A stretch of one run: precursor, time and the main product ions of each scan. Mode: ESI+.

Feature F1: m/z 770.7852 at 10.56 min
158.963	32
226.948	100
227.968	16
362.925	52
395.924	12
430.909	21
432.931	14
498.901	26
542.242	13
544.464	12
566.883	35
570.403	12
701.373	14
768.549	14

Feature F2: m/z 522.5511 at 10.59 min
136.117	34
144.072	33
184.893	100
252.876	45
268.317	45
270.314	32
306.136	32
320.857	28
357.140	35
389.245	31
452.340	28
455.316	43
520.273	28
520.575	51

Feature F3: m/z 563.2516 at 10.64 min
158.963	56
226.952	100
294.939	41
362.922	71
430.909	95
434.246	25
435.251	26
447.220	30
461.232	34
535.301	66
536.292	48
548.274	38
561.337	32
561.392	37

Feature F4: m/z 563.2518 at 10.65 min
158.962	51
226.950	100
294.935	32
362.924	80
430.911	79
435.256	58
447.214	47
461.232	63
507.279	33
535.277	79
535.303	89
536.271	51
561.332	54
561.394	52

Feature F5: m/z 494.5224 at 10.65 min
226.950	100
242.284	33
260.800	24
270.311	59
271.307	22
294.936	34
318.062	23
373.177	22
445.422	22
455.318	24
463.273	23
491.436	24
492.297	23
492.550	22

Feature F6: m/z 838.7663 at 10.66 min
158.969	10
226.952	100
265.961	12
270.987	11
294.946	18
362.918	25
430.920	19
431.947	11
442.291	15
498.901	13
566.885	39
702.865	20
771.476	11
772.481	14

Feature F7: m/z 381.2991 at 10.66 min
107.966	100
125.131	56
157.083	51
226.949	84
232.126	52
266.283	49
311.151	58
311.228	59
313.176	45
325.203	61
340.344	47
361.256	50
379.196	82
379.306	41

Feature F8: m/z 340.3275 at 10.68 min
48.932	92
116.106	70
134.910	100
205.971	72
206.929	75
235.119	87
270.979	83
298.311	79
301.216	66
338.177	68
338.269	68
338.338	75

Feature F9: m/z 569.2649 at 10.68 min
103.024	21
132.993	16
158.959	21
226.950	100
252.859	15
259.115	20
294.933	39
362.924	75
364.922	15
430.910	28
431.908	15
494.774	19
498.915	15
567.622	21

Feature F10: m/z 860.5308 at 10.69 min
226.952	17
265.956	6
320.863	8
344.006	7
441.297	100
441.365	10
442.296	38
443.316	11
492.913	7
542.883	7
555.925	7
695.686	7
703.439	8
860.539	27

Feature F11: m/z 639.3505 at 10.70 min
129.988	77
200.949	81
226.940	77
227.954	91
255.231	91
265.958	100
274.143	96
283.272	96
287.147	77
371.159	89
441.307	84
461.068	93
493.585	75
623.401	79

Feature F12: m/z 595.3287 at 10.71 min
158.957	34
173.081	40
184.891	34
226.945	33
243.113	36
249.104	43
252.880	100
388.852	56
496.303	37
525.279	58
549.298	40
592.670	36
592.879	40
593.270	46

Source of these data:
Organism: Cyanobacteria
Mass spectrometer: maXis
Study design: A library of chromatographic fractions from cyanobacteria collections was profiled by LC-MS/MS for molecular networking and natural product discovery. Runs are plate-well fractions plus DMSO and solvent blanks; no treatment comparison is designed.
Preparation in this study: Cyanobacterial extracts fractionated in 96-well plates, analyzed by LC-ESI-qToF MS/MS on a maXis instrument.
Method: LC-ESI-qToF MS/MS, maXis
Dataset: Cyanobacteria
Accession: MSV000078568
